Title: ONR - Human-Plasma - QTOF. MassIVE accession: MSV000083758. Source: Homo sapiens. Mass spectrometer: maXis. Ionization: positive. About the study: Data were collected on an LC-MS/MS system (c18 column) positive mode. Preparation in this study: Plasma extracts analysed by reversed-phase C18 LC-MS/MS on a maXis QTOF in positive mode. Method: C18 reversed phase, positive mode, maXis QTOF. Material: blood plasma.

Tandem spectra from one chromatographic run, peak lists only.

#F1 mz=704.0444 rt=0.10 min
644.0120  999, 645.0132  149, 646.0145  38

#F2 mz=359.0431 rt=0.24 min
126.9747  79, 132.0029  218, 146.0188  106, 160.0348  59
189.0605  78, 199.9906  322, 204.0235  242, 226.0047  100
243.0310  76, 255.0342  271, 257.0486  185, 269.0484  999
270.0508  90, 283.0276  47, 287.0591  54, 301.0384  368
315.0527  101, 359.0430  661

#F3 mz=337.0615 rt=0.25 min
132.0029  506, 138.0523  135, 146.0188  361, 160.0344  102
175.0457  243, 178.0084  255, 203.0761  338, 204.0241  630
217.0550  102, 221.0501  103, 221.0874  67, 233.0497  179
235.0664  73, 247.0663  74, 261.0461  131, 279.0559  659
280.0584  60, 337.0621  999

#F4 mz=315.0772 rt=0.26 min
124.0368  5, 132.0632  14, 137.1036  9, 138.0517  9
154.0094  25, 156.0247  12, 160.0589  11, 166.0691  6
182.0405  220, 183.0446  12, 199.0656  5, 211.0672  11
239.0624  39, 256.0662  9, 257.0722  162, 258.0747  15
271.0870  8, 315.0769  999

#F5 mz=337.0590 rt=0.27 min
132.0018  490, 138.0507  111, 146.0176  386, 160.0332  101
175.0410  239, 178.0070  321, 203.0737  252, 204.0226  678
217.0532  79, 221.0849  84, 231.0540  104, 233.0498  137
247.0639  81, 261.0441  114, 279.0554  607, 280.0571  88
317.0530  123, 337.0591  999

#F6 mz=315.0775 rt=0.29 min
124.0354  12, 132.0644  17, 136.0356  7, 138.0495  9
154.0094  35, 156.0261  8, 160.0591  15, 182.0406  231
183.0437  16, 211.0679  14, 231.0558  22, 239.0612  46
253.0750  8, 256.0672  10, 257.0718  168, 258.0736  17
289.0587  8, 315.0771  999

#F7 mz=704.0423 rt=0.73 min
80.9482  71, 602.0199  136, 644.0108  999, 645.0107  103
646.0178  44

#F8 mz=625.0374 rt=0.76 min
331.9551  13, 393.9714  24, 413.9759  16, 415.9743  16
455.9865  18, 475.9937  20, 477.9892  41, 540.0054  113
541.0082  16, 558.0168  32, 622.0287  999, 623.0317  175

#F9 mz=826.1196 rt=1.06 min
146.0587  21, 188.0706  404, 189.0745  41, 205.0981  125
206.1006  28, 209.0724  15, 227.0806  15, 249.0610  23
622.0279  999, 623.0300  144, 624.0313  22

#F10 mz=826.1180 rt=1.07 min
159.0918  32, 188.0709  355, 189.0730  80, 205.0960  103
227.0774  27, 249.0615  47, 622.0290  999, 623.0273  132
747.0210  28

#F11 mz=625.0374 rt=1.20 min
393.9716  22, 413.9796  15, 415.9710  18, 455.9874  17
475.9943  24, 477.9902  44, 540.0060  108, 541.0097  17
558.0165  36, 622.0287  999, 623.0320  179

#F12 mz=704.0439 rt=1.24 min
602.0195  83, 644.0101  999, 645.0106  166, 685.9577  58

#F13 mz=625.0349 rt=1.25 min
331.9538  14, 393.9699  22, 413.9763  15, 415.9726  15
455.9889  19, 475.9937  21, 477.9898  42, 540.0065  112
541.0087  16, 558.0170  34, 622.0289  999, 623.0321  186

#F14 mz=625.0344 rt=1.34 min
331.9533  12, 351.9607  10, 393.9714  26, 413.9769  18
415.9735  15, 455.9879  18, 475.9940  25, 477.9904  45
540.0058  114, 541.0090  19, 558.0160  35, 622.0288  999
623.0316  182

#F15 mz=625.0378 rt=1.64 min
331.9535  14, 393.9695  21, 413.9757  16, 415.9735  17
455.9880  21, 475.9939  19, 477.9887  34, 540.0064  109
541.0085  15, 558.0163  37, 622.0284  999, 623.0312  167

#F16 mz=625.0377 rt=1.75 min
331.9546  13, 351.9623  10, 393.9711  26, 413.9765  15
415.9724  17, 455.9864  21, 475.9935  24, 477.9885  44
540.0067  103, 541.0094  15, 558.0160  36, 622.0286  999
623.0316  180

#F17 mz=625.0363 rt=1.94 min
331.9545  11, 393.9703  24, 413.9773  13, 415.9724  16
455.9892  20, 475.9926  26, 477.9901  39, 540.0064  111
541.0089  16, 558.0161  35, 622.0288  999, 623.0316  177

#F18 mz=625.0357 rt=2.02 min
331.9538  11, 393.9699  23, 413.9770  11, 415.9735  15
455.9875  15, 475.9932  18, 477.9901  39, 540.0067  104
541.0089  15, 558.0165  35, 622.0286  999, 623.0318  174

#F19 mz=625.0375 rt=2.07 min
331.9535  12, 393.9707  21, 413.9755  16, 415.9729  14
455.9889  22, 475.9938  22, 477.9904  41, 540.0069  114
541.0083  14, 558.0167  36, 622.0288  999, 623.0317  168

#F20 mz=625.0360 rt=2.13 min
331.9542  13, 351.9604  10, 393.9700  19, 413.9770  14
415.9729  14, 455.9890  18, 475.9947  25, 477.9908  37
540.0060  106, 541.0079  15, 558.0167  38, 622.0290  999
623.0320  180

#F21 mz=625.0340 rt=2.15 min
331.9548  13, 393.9711  26, 413.9769  17, 415.9720  14
455.9860  24, 475.9926  26, 477.9905  39, 540.0059  117
541.0096  16, 558.0178  33, 622.0287  999, 623.0321  176

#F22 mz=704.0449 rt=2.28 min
602.0251  109, 644.0102  999, 645.0082  146, 646.0089  52

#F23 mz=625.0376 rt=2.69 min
331.9544  12, 393.9723  23, 413.9775  13, 415.9735  15
455.9867  22, 475.9939  22, 477.9896  43, 540.0056  112
541.0102  15, 558.0165  33, 622.0287  999, 623.0317  177

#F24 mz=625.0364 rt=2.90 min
331.9534  11, 393.9702  24, 413.9769  15, 415.9738  14
455.9871  20, 475.9933  24, 477.9894  41, 540.0067  110
541.0078  16, 558.0154  34, 622.0286  999, 623.0318  185

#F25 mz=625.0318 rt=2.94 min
331.9556  13, 393.9716  22, 413.9792  16, 415.9742  13
455.9867  20, 475.9933  23, 477.9888  40, 540.0063  106
541.0082  17, 558.0186  39, 622.0288  999, 623.0329  186

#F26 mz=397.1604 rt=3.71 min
133.9709  38, 361.1776  63, 362.1872  32, 397.1602  999

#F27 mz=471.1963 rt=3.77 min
80.9469  40, 156.0774  47, 311.0808  37, 435.2159  105
471.1964  999

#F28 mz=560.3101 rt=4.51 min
347.2261  50, 557.7994  45, 560.3067  999

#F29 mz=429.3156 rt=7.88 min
311.2959  105, 315.1872  35, 429.3176  999

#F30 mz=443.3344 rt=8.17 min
80.9487  55, 443.3332  999

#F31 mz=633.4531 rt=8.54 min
343.2248  151, 345.2371  50, 633.4573  999

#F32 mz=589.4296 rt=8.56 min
489.4485  33, 587.5491  115, 589.4291  999

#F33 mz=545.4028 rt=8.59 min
80.9489  45, 209.0839  44, 256.8210  59, 296.3273  39
298.3483  37, 545.4011  999

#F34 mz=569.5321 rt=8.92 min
99.0597  39, 131.0876  68, 137.0551  37, 140.0673  45
147.0831  49, 183.0622  39, 215.1293  39, 223.0966  37
239.2391  51, 295.1564  38, 311.3024  45, 313.2936  38
317.2502  59, 551.5250  120, 552.5315  40, 566.6201  38
567.3937  36, 569.5300  999

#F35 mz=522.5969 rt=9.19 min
140.0754  43, 193.0815  47, 522.5997  999

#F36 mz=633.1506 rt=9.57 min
184.8855  23, 209.0295  27, 223.0657  34, 224.0623  34
225.0603  26, 281.0482  23, 283.0498  20, 285.0104  35
287.0064  26, 299.0664  31, 300.0609  20, 301.0636  27
311.2946  20, 355.0715  64, 356.0717  50, 357.0683  85
358.0687  27, 633.1502  999

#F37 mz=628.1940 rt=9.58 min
73.0468  201, 167.0583  91, 207.0314  92, 223.0625  434
224.0658  113, 225.0443  129, 266.9976  206, 268.0000  95
281.0517  159, 285.0085  276, 299.0634  434, 341.0161  153
355.0708  999, 356.0704  267, 357.0692  130, 359.0284  146
371.1011  211, 625.0387  118

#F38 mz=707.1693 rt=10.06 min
223.0634  30, 224.0650  15, 225.0452  18, 281.0525  27
297.0820  16, 299.0696  21, 301.0589  25, 341.0190  14
343.0162  37, 355.0690  70, 356.0729  30, 357.0670  69
358.0665  28, 361.0289  23, 371.1028  38, 373.0976  19
431.0851  15, 707.1682  999

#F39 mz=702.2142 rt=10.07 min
223.0625  507, 225.0441  125, 267.0012  99, 281.0497  171
285.0103  249, 297.0813  138, 299.0630  412, 300.0649  94
341.0183  162, 355.0706  999, 356.0720  320, 357.0672  185
359.0293  308, 360.0286  87, 371.1015  240, 372.0987  101
429.0916  147, 430.0936  94

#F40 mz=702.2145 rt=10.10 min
223.0632  395, 225.0455  168, 266.9974  128, 281.0485  190
285.0110  273, 286.0094  83, 297.0866  103, 299.0625  376
300.0641  129, 341.0195  141, 343.0110  85, 355.0699  999
356.0689  255, 357.0642  134, 359.0276  329, 371.1017  278
372.1001  111, 429.0906  334

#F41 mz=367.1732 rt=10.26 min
80.9479  728, 82.9468  406, 209.0810  999, 251.1246  373
365.1671  373

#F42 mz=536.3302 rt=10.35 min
80.9485  62, 123.0428  87, 181.0829  93, 193.0852  52
195.1056  64, 197.0770  69, 198.8593  59, 209.0802  55
223.0943  56, 225.0430  52, 253.0451  56, 281.2977  144
282.2800  999, 283.2834  110, 299.3047  140, 355.0780  62
371.1595  61, 408.7869  71

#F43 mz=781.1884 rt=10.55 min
223.0640  35, 225.0439  38, 281.0538  29, 283.0475  33
285.0074  40, 299.0607  61, 301.0623  28, 343.0148  37
355.0696  76, 356.0739  67, 357.0682  78, 359.0532  28
361.0271  30, 371.1031  40, 372.1013  30, 373.1015  37
431.0880  33, 781.1874  999

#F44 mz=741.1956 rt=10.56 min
147.0626  227, 149.0450  330, 167.0558  324, 221.0835  255
225.0441  157, 239.0962  223, 281.0519  711, 283.0464  123
299.0625  999, 300.0629  208, 301.0592  224, 341.0171  267
355.0699  237, 359.0291  397, 360.0300  206, 415.0339  273
416.0384  187, 429.0879  156

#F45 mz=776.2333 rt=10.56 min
223.0629  264, 281.0550  150, 285.0086  123, 297.0811  101
299.0605  396, 341.0167  162, 355.0695  999, 356.0692  389
357.0660  283, 359.0300  327, 360.0339  87, 371.0989  310
372.1064  76, 415.0374  83, 429.0893  265, 430.0888  84
431.0867  103, 445.1256  104

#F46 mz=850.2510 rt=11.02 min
149.0446  107, 223.0645  240, 225.0427  101, 281.0519  247
285.0107  160, 297.0792  106, 299.0603  354, 341.0202  149
355.0696  999, 356.0720  396, 357.0677  261, 359.0300  319
360.0284  159, 371.1013  369, 372.1020  180, 429.0893  245
430.0869  134, 445.1206  126

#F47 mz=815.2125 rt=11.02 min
149.0447  216, 167.0551  165, 221.0844  266, 239.0927  333
240.0937  171, 281.0506  244, 285.0100  136, 287.0126  114
299.0613  444, 300.0642  163, 341.0218  119, 355.0705  999
356.0706  390, 357.0675  219, 359.0293  287, 360.0251  132
415.0364  171, 429.1035  112

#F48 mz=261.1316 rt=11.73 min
115.9619  58, 161.0936  54, 233.8988  39, 251.9117  38
259.1505  40, 261.1299  999

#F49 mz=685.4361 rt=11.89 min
685.4362  999

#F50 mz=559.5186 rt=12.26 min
123.0417  121, 132.9894  26, 162.9970  38, 177.0852  25
181.0829  31, 195.0978  45, 197.0766  32, 209.0806  26
211.0960  31, 221.1145  28, 251.1237  29, 265.1003  24
283.1118  24, 295.1521  28, 557.2859  27, 557.3474  35
557.4197  35, 559.5179  999

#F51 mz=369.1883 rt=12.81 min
123.0419  999, 125.0223  316, 162.9971  439, 175.0358  254
179.0678  432, 179.1035  564, 181.0855  495, 183.0613  758
209.0771  410, 221.1157  545, 223.0953  608, 237.1092  827
239.0867  254, 295.1530  266, 307.1900  263, 367.1721  291
367.2098  338, 369.1843  526

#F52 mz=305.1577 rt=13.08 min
80.9468  115, 91.0556  48, 167.9915  47, 249.1066  36
303.1445  111, 305.1566  999

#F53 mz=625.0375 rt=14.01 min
331.9537  13, 393.9712  23, 413.9774  15, 415.9739  13
455.9888  21, 475.9923  22, 477.9890  42, 540.0063  117
541.0074  14, 558.0167  38, 622.0286  999, 623.0318  173
